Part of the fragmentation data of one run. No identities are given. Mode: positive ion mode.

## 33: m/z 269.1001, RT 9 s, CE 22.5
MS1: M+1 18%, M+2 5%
59.9528 [1]
116.1435 [3]
145.8428 [1]
241.0662 [1]
269.0992 [100]

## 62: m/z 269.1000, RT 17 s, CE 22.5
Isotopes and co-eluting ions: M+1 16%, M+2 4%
68.0900 [1]
71.9666 [1]
86.0181 [1]
191.9129 [1]
269.0992 [100]

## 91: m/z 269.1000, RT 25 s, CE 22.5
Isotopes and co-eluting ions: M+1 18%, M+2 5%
116.1432 [2]
120.1619 [1]
269.0992 [100]

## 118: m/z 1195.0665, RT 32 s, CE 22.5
415.2557 [52]
416.6172 [43]
441.2692 [85]
485.3007 [100]
497.6474 [49]
502.3233 [51]
635.3934 [63]
678.4363 [75]
801.6146 [52]
960.5686 [56]
986.6206 [63]
1118.6835 [93]

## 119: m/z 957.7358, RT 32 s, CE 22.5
414.2673 [34]
441.2706 [100]
459.2825 [34]
485.2954 [45]
503.3100 [41]
529.3235 [40]
546.3494 [36]
547.3351 [47]
590.3760 [43]
617.3698 [33]
723.4478 [36]
766.4912 [71]
811.4888 [38]
828.5123 [32]
855.5190 [32]
916.5735 [47]

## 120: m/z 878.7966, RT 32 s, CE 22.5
415.2574 [29]
441.2696 [100]
459.2863 [30]
529.3168 [34]
547.3328 [28]
590.3815 [33]
591.3674 [27]
608.3828 [29]
617.3740 [26]
635.3888 [25]
652.4158 [28]
722.4488 [36]
784.4842 [34]
793.2790 [25]
811.5013 [32]
831.8631 [25]
855.5179 [36]
872.5555 [38]

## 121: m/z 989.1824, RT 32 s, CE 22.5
414.2680 [40]
415.2557 [75]
441.2695 [100]
458.2995 [41]
459.2842 [74]
502.3241 [41]
529.3213 [40]
634.4045 [40]
696.4406 [38]
766.4835 [36]
767.4818 [42]
811.5012 [39]
828.5187 [36]
854.5334 [74]
898.5625 [80]
942.5817 [93]
986.6232 [41]

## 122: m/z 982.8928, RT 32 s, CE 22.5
415.2553 [60]
441.2699 [100]
458.2953 [31]
459.2829 [32]
485.2957 [62]
529.3253 [54]
546.3495 [30]
547.3364 [58]
591.3622 [33]
617.3729 [31]
766.4784 [31]
767.4741 [70]
854.5317 [59]
872.5430 [53]
898.5626 [60]
916.5790 [30]
942.5815 [53]
960.5982 [67]

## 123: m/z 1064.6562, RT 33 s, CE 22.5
529.3233 [92]
579.9103 [69]
634.4028 [100]
942.5874 [98]

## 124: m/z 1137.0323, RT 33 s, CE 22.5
441.2697 [100]
485.2977 [84]
529.3242 [47]
546.3505 [42]
661.4051 [45]
678.4266 [46]
784.4861 [49]
811.5015 [44]
855.5245 [45]
898.5599 [80]
899.5445 [41]
916.5787 [76]
1030.6417 [75]
1031.6351 [96]
1075.6661 [74]
1092.6787 [72]
1093.6764 [46]
1119.6942 [80]

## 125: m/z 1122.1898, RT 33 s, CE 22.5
414.2699 [40]
415.2546 [39]
441.2703 [100]
485.2963 [75]
502.3228 [66]
546.3528 [70]
590.3751 [40]
722.4548 [39]
723.4521 [65]
916.5634 [91]
942.5881 [64]
960.6025 [65]
1031.6283 [81]
1074.6564 [74]
1075.6661 [70]
1092.6719 [65]
1118.6958 [73]
1119.6960 [100]

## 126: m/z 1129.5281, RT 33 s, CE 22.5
415.2542 [38]
441.2694 [71]
485.2997 [66]
502.3213 [58]
529.3253 [67]
590.3719 [39]
661.4052 [32]
810.5078 [36]
854.5342 [34]
898.5552 [34]
916.5712 [37]
986.6129 [73]
1004.6274 [39]
1030.6339 [69]
1031.6389 [69]
1074.6697 [100]
1075.1653 [32]
1129.5311 [95]

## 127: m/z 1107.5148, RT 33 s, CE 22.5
414.2713 [63]
441.2688 [100]
459.2853 [64]
485.2998 [60]
529.3247 [61]
546.3510 [51]
617.3807 [52]
634.4032 [52]
661.4037 [49]
810.5104 [55]
855.5335 [67]
899.5413 [51]
916.5695 [56]
942.5828 [53]
986.6188 [72]
1030.6427 [53]
1048.6531 [62]
1074.6736 [57]

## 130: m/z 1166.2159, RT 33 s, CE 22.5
414.2714 [35]
441.2695 [100]
458.2966 [27]
485.2995 [61]
529.3255 [60]
590.3771 [33]
617.3765 [34]
634.3940 [30]
810.5079 [30]
899.5642 [30]
916.5736 [32]
942.5882 [29]
986.6105 [33]
1030.6338 [30]
1031.6375 [61]
1074.6631 [50]
1118.6943 [66]
1166.2234 [79]

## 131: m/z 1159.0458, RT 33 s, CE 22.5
414.2732 [33]
415.2567 [32]
441.2708 [92]
485.2986 [100]
529.3284 [36]
590.3758 [37]
678.4285 [35]
767.4720 [32]
811.5063 [32]
855.5374 [34]
916.5764 [32]
986.6130 [67]
987.5969 [31]
1030.6396 [32]
1074.6663 [61]
1092.6747 [62]
1118.6722 [70]
1136.7086 [59]

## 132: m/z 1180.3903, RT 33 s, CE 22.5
441.2716 [54]
502.3244 [100]
529.3243 [48]
573.3494 [46]
722.4505 [43]
766.4790 [50]
810.5059 [42]
854.5332 [36]
942.5870 [39]
960.5956 [45]
986.6122 [92]
1030.6448 [36]
1031.6343 [54]
1048.6526 [46]
1074.6582 [43]
1075.6530 [50]
1092.6844 [46]
1119.6903 [38]

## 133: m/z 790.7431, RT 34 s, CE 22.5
415.2554 [100]
441.2707 [74]
459.2826 [66]
485.2982 [63]
496.8072 [92]
502.3188 [59]
503.3096 [85]
529.3244 [34]
547.3348 [35]
591.3651 [94]
635.3890 [35]
652.4108 [64]
679.4185 [71]
696.4438 [73]
723.4439 [62]
740.4641 [37]
767.4758 [73]
784.4952 [70]

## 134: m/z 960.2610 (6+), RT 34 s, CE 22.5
397.2445 [100]
441.2706 [31]
679.4183 [24]
767.4692 [27]
810.5126 [27]
872.5407 [25]
943.5711 [26]
986.6056 [24]
1030.6344 [28]
1075.6610 [35]
1136.7070 [32]
1139.7125 [28]
1224.7493 [25]
1268.7788 [58]
1312.7888 [26]
1400.8608 [32]
1444.8612 [26]
1445.8638 [27]

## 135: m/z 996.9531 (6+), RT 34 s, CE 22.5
441.2701 [100]
485.2965 [38]
529.3245 [39]
547.3394 [35]
617.3779 [37]
723.4465 [74]
766.4826 [35]
898.5638 [35]
1031.6403 [91]
1048.6440 [42]
1074.6708 [43]
1093.6938 [35]
1118.6820 [39]
1162.7174 [82]
1180.7218 [35]
1356.8580 [42]
1400.8738 [35]
1576.9592 [42]

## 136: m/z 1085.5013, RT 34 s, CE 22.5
414.2716 [54]
441.2694 [100]
485.2972 [66]
529.3242 [70]
573.3499 [49]
723.4516 [49]
767.4778 [48]
810.5118 [66]
942.5936 [76]
943.5844 [48]
960.5981 [49]
986.6085 [49]
1004.6234 [51]
1030.6317 [63]
1031.6324 [50]
1048.6499 [61]
1075.6616 [58]
1085.5005 [60]

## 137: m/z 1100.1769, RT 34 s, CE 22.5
414.2706 [62]
415.2562 [65]
441.2701 [100]
485.2964 [81]
503.3098 [49]
529.3278 [59]
573.3497 [49]
722.4554 [71]
766.4835 [53]
854.5331 [60]
898.5593 [51]
942.5856 [53]
986.6073 [67]
987.6069 [56]
1004.6309 [62]
1030.6429 [63]
1074.6613 [69]
1092.6664 [69]

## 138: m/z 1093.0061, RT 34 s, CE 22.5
414.2701 [66]
441.2695 [100]
485.2966 [83]
503.3095 [54]
854.5330 [57]
872.5415 [54]
898.5573 [78]
899.5532 [79]
942.5812 [58]
943.5799 [58]
960.5947 [53]
986.6116 [92]
1030.6361 [55]
1031.6392 [88]
1048.6432 [77]
1074.6663 [61]
1075.6594 [57]
1093.0142 [61]

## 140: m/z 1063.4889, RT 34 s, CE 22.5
414.2712 [50]
441.2700 [82]
458.2975 [52]
485.2978 [47]
529.3251 [46]
547.3413 [46]
573.3494 [47]
678.4341 [47]
766.4827 [55]
854.5344 [54]
899.5504 [50]
942.5847 [48]
986.6150 [43]
987.6179 [46]
1004.6202 [43]
1030.6451 [56]
1031.6350 [45]
1063.4886 [100]

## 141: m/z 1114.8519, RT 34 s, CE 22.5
441.2702 [100]
485.2978 [66]
529.3218 [39]
767.4750 [40]
811.5048 [40]
837.5109 [40]
898.5650 [50]
916.5710 [51]
942.5864 [57]
986.6080 [44]
987.6110 [50]
1004.6165 [39]
1031.6406 [50]
1048.6465 [45]
1074.6652 [44]
1075.6570 [46]
1092.6743 [44]
1114.8677 [65]

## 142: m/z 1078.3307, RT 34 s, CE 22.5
441.2710 [100]
458.2961 [69]
485.2950 [97]
529.3249 [64]
573.3522 [69]
810.5089 [81]
828.5172 [68]
854.5372 [72]
855.5300 [76]
916.5676 [81]
960.5927 [67]
986.6088 [76]
1030.6355 [67]
1031.6345 [71]
1048.6545 [70]
1074.6580 [75]
1075.6698 [80]
1078.3379 [97]

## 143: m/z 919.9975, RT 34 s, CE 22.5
415.2570 [71]
441.2701 [100]
503.3115 [50]
529.3248 [53]
546.3504 [52]
547.3413 [64]
573.3508 [55]
590.3755 [56]
679.4156 [50]
723.4442 [50]
740.4697 [52]
767.4717 [52]
811.4990 [52]
828.5175 [54]
854.5377 [51]
872.5482 [50]
899.5495 [64]
916.5724 [59]

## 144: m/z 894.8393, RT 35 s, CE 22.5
414.2699 [55]
415.2534 [80]
441.2700 [100]
458.2966 [61]
459.2807 [83]
485.2977 [55]
503.3089 [73]
529.3234 [71]
547.3364 [58]
591.3644 [55]
617.3771 [54]
679.4172 [57]
723.4473 [71]
740.4659 [62]
767.4727 [56]
810.5117 [59]
854.5360 [55]
872.5422 [70]

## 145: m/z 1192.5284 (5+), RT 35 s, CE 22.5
441.2695 [100]
485.2977 [48]
529.3245 [43]
546.3514 [42]
722.4515 [39]
986.6033 [72]
1118.6774 [42]
1162.7208 [37]
1207.7412 [44]
1268.7856 [39]
1295.8081 [76]
1383.8441 [78]
1444.8700 [36]
1471.8848 [76]
1515.9429 [82]
1533.9420 [42]
1665.9760 [44]
3761.9844 [38]

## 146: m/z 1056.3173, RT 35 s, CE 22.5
414.2717 [68]
415.2560 [54]
441.2687 [100]
485.2964 [67]
502.3222 [50]
529.3195 [80]
635.3881 [57]
766.4819 [56]
767.4731 [52]
828.5186 [53]
855.5228 [52]
898.5557 [52]
899.5455 [53]
942.5898 [52]
1030.6470 [80]
1031.6379 [66]
1048.6448 [65]

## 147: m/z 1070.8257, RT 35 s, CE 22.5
414.2705 [63]
441.2691 [100]
485.2957 [85]
502.3229 [60]
529.3234 [77]
573.3492 [59]
590.3757 [59]
678.4272 [63]
722.4542 [62]
810.5078 [64]
898.5577 [73]
916.5739 [67]
942.5836 [83]
960.5935 [62]
986.6127 [80]
1030.6407 [62]
1031.6298 [71]
1048.6444 [79]

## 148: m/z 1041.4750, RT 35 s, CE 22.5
414.2726 [66]
415.2593 [75]
441.2702 [100]
458.2995 [64]
485.2986 [67]
547.3397 [59]
573.3515 [58]
617.3787 [60]
722.4573 [58]
767.4738 [59]
810.5092 [66]
811.5004 [65]
942.5858 [84]
943.5829 [72]
986.6096 [74]
987.6094 [64]
1030.6373 [60]
1031.6388 [68]

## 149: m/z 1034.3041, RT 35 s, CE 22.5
441.2695 [100]
458.2989 [63]
459.2880 [54]
485.2962 [94]
529.3261 [52]
546.3541 [60]
635.3936 [54]
723.4479 [56]
811.5029 [68]
854.5320 [55]
898.5505 [76]
942.5938 [59]
943.5710 [78]
960.6016 [62]
986.6000 [70]
987.6074 [58]
1004.6249 [65]
1030.6481 [63]

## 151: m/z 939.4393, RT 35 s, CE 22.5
414.2701 [54]
415.2548 [71]
441.2698 [100]
459.2831 [57]
485.2987 [55]
503.3116 [57]
529.3246 [48]
564.3622 [50]
679.4196 [54]
723.4454 [56]
740.4628 [65]
766.4833 [57]
810.5009 [48]
828.5165 [57]
854.5350 [65]
855.5228 [58]
899.5540 [66]
916.5693 [60]

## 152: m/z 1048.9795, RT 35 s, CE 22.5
415.2591 [63]
441.2703 [100]
485.2965 [70]
590.3765 [65]
617.3762 [57]
634.4050 [59]
678.4267 [54]
766.4807 [55]
810.5079 [73]
854.5360 [53]
898.5489 [89]
916.5729 [67]
942.5839 [63]
943.5810 [81]
960.5993 [53]
1004.6251 [57]
1030.6428 [67]
1031.6349 [78]

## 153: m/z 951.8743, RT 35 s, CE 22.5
414.2706 [67]
415.2547 [85]
441.2720 [100]
459.2885 [64]
485.2968 [72]
529.3224 [61]
573.3480 [63]
634.4039 [61]
722.4548 [59]
740.4626 [84]
767.4711 [69]
811.5029 [76]
854.5347 [70]
855.5271 [67]
872.5435 [60]
899.5491 [73]
916.5709 [76]
942.5888 [71]

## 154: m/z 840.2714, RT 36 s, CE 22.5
414.2693 [31]
415.2558 [98]
441.2695 [80]
459.2840 [100]
502.3208 [32]
503.3114 [68]
529.3259 [39]
547.3369 [95]
591.3681 [34]
650.4039 [31]
678.4284 [87]
696.4343 [32]
722.4526 [32]
740.4681 [73]
766.4780 [35]
784.4926 [62]
811.4946 [55]
828.5190 [59]

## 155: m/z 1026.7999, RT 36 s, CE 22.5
414.2686 [59]
415.2552 [50]
441.2687 [100]
458.2966 [60]
485.2975 [53]
503.3105 [64]
529.3231 [59]
590.3781 [59]
722.4526 [56]
723.4478 [48]
810.5044 [49]
872.5427 [54]
899.5634 [55]
942.5849 [66]
960.5967 [56]
986.6111 [51]
987.6058 [59]
1004.6197 [55]

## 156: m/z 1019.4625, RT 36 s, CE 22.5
441.2687 [100]
458.2959 [57]
547.3346 [58]
573.3512 [71]
634.4008 [67]
635.3934 [60]
678.4321 [62]
722.4550 [62]
766.4822 [59]
811.5031 [61]
854.5323 [64]
899.5460 [52]
942.5847 [68]
943.5849 [63]
960.5956 [67]
987.6121 [71]
1004.6193 [59]
1019.4656 [60]

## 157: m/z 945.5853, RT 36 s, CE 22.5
414.2730 [61]
415.2572 [64]
441.2687 [100]
458.2989 [70]
503.3118 [69]
529.3275 [63]
546.3508 [52]
652.4169 [54]
740.4656 [58]
766.4774 [86]
811.5027 [65]
828.5234 [59]
854.5386 [57]
855.5338 [71]
872.5527 [73]
898.5602 [89]
899.5605 [57]
942.5867 [66]

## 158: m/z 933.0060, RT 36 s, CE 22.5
415.2551 [75]
441.2712 [94]
459.2827 [76]
485.2956 [99]
502.3236 [79]
503.3100 [91]
547.3356 [75]
679.4196 [73]
723.4447 [69]
766.4785 [69]
767.4794 [91]
784.4926 [65]
810.5042 [69]
811.4996 [75]
828.5160 [100]
854.5318 [71]
855.5267 [82]
898.5629 [80]

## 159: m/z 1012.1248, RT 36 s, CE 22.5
414.2719 [75]
415.2573 [75]
441.2708 [76]
485.2947 [56]
529.3228 [64]
547.3382 [60]
678.4291 [61]
766.4751 [51]
810.5073 [61]
872.5472 [61]
899.5610 [63]
916.5719 [56]
942.5806 [55]
943.5912 [57]
960.5989 [70]
987.6129 [76]
1004.6224 [57]
1012.1122 [100]

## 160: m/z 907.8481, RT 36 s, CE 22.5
415.2563 [78]
441.2727 [100]
459.2817 [81]
485.2992 [88]
503.3135 [61]
529.3272 [58]
573.3514 [75]
617.3760 [60]
661.4050 [50]
722.4531 [54]
767.4700 [34]
784.4914 [62]
811.4999 [56]
854.5280 [54]
855.5298 [52]
872.5413 [75]
898.5663 [57]
899.5530 [57]

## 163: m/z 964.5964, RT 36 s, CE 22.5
441.2697 [100]
459.2834 [70]
485.2958 [70]
503.3062 [58]
546.3502 [69]
591.3690 [74]
634.4005 [63]
766.4839 [61]
784.4910 [69]
810.5083 [68]
811.5016 [75]
854.5401 [63]
855.5289 [74]
898.5625 [78]
899.5502 [66]
916.5734 [80]
943.5777 [69]
960.5987 [73]

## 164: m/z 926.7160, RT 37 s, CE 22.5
415.2559 [67]
441.2676 [100]
458.2969 [56]
459.2842 [71]
485.2967 [58]
503.3145 [61]
529.3242 [49]
678.4286 [67]
722.4570 [61]
766.4843 [64]
784.4931 [49]
810.5134 [61]
828.5200 [51]
854.5330 [55]
872.5469 [57]
898.5709 [55]
899.5443 [86]
916.5741 [55]

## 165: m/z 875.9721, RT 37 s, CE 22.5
415.2533 [69]
441.2713 [100]
458.2975 [59]
459.2812 [76]
485.2983 [60]
502.3199 [35]
503.3105 [63]
547.3340 [61]
573.3494 [38]
634.3998 [54]
679.4118 [60]
767.4767 [68]
784.4904 [59]
810.5110 [61]
811.4984 [54]
854.5138 [45]
855.5208 [67]
872.5456 [36]

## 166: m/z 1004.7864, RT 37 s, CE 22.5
414.2733 [93]
441.2695 [100]
458.2975 [43]
459.2817 [73]
485.2974 [93]
529.3193 [72]
635.3922 [76]
810.5045 [46]
854.5318 [81]
872.5438 [90]
898.5493 [74]
899.5529 [45]
942.5862 [97]
943.5795 [47]
960.5861 [100]
986.6072 [90]
987.6141 [88]
1004.7971 [87]

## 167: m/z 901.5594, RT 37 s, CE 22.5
414.2703 [56]
415.2535 [84]
441.2684 [100]
459.2838 [63]
485.2968 [56]
503.3104 [70]
547.3415 [53]
573.3511 [48]
591.3651 [54]
608.3856 [50]
635.3945 [54]
723.4476 [64]
767.4702 [84]
784.4879 [56]
828.5177 [52]
855.5223 [62]
872.5488 [51]
898.5616 [54]

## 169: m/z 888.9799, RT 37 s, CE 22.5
415.2558 [82]
441.2698 [100]
458.3007 [39]
459.2843 [65]
485.2976 [36]
503.3094 [72]
547.3420 [36]
608.3819 [35]
634.4024 [32]
635.3937 [30]
696.4421 [32]
723.4393 [31]
740.4706 [72]
766.4744 [37]
810.5074 [33]
854.5330 [54]
855.5310 [32]
872.5444 [37]

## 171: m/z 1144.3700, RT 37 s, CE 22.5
441.2719 [57]
485.2969 [34]
529.3216 [26]
661.4015 [28]
722.4486 [25]
749.4523 [27]
828.5150 [24]
872.5403 [23]
898.5630 [63]
986.6174 [24]
987.6046 [25]
1030.6495 [29]
1048.6411 [31]
1074.6730 [28]
1118.6910 [54]
1119.6985 [26]
1136.6986 [65]
1144.3844 [100]

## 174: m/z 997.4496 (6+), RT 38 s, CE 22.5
415.2551 [43]
441.2710 [49]
503.3084 [43]
766.4803 [94]
811.5034 [44]
898.5581 [43]
960.5948 [89]
1030.6460 [80]
1031.6190 [44]
1075.6450 [40]
1119.6897 [90]
1162.7299 [42]
1163.7140 [80]
1180.7115 [43]
1224.7488 [74]
1251.7628 [100]
1312.7971 [45]
1620.9633 [43]

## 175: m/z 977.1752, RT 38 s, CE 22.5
441.2713 [94]
483.2816 [60]
562.3413 [54]
590.3734 [56]
634.4072 [100]
662.4111 [56]
679.4197 [58]
708.9421 [54]
722.4476 [62]
766.4821 [85]
810.5043 [59]
811.4899 [56]
898.5613 [84]
899.5464 [86]
942.5842 [78]
960.5958 [59]
961.6105 [66]
977.1799 [66]

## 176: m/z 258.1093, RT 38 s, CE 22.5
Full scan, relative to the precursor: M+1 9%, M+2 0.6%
104.1067 [100]
124.9995 [3]
184.0729 [4]
258.1094 [55]

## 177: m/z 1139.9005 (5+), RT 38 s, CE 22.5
397.2455 [100]
441.2701 [87]
485.2983 [63]
679.4026 [65]
782.2065 [65]
878.5297 [63]
890.7068 [70]
1117.1848 [67]
1118.7036 [95]
1119.6780 [85]
1153.9362 [76]
1311.0566 [79]
1444.8517 [92]

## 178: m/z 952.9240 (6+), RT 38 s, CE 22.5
397.2448 [100]
415.2525 [30]
419.2079 [26]
441.2690 [45]
459.2823 [25]
678.4307 [37]
742.4780 [25]
811.5034 [31]
944.5844 [31]
987.6025 [45]
1031.6044 [38]
1057.6544 [38]
1134.7200 [34]
1251.7618 [92]
1296.8008 [31]
1356.8376 [32]
1537.9152 [34]
3677.6499 [46]

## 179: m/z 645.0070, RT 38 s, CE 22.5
406.2527 [24]
415.2503 [73]
459.2786 [77]
485.2926 [35]
503.3080 [100]
520.3374 [27]
547.3370 [43]
548.3362 [23]
564.3615 [29]
591.3588 [47]
606.3665 [31]
608.3871 [24]
635.3847 [73]

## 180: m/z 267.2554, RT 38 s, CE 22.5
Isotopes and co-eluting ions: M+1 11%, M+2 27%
116.1433 [100]
130.1590 [5]

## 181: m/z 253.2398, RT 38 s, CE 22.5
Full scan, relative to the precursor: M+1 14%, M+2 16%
91.2336 [4]
102.1277 [16]
116.1433 [100]

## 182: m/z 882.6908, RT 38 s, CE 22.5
441.2690 [74]
482.9527 [79]
568.0901 [94]
650.7085 [100]

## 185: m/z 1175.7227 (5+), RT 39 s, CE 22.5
441.7085 [59]
499.8324 [68]
532.6158 [68]
1230.0046 [87]
1491.9133 [78]
3677.2458 [100]

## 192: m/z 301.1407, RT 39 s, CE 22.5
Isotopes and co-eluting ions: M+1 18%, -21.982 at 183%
74.9137 [3]
215.1280 [4]
260.0253 [11]
277.8864 [5]
301.1379 [100]

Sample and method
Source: Homo sapiens
MS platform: Thermo Q Exactive Orbitrap
Study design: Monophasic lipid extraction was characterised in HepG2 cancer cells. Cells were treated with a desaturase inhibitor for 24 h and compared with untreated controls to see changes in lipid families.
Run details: time: 24 h; strain: HepG2; material: HepG2 cells; method: Reversed phase; Acquity CSH C18 (100 x 2.1mm, 1.7um); treatment: untreated control
Title: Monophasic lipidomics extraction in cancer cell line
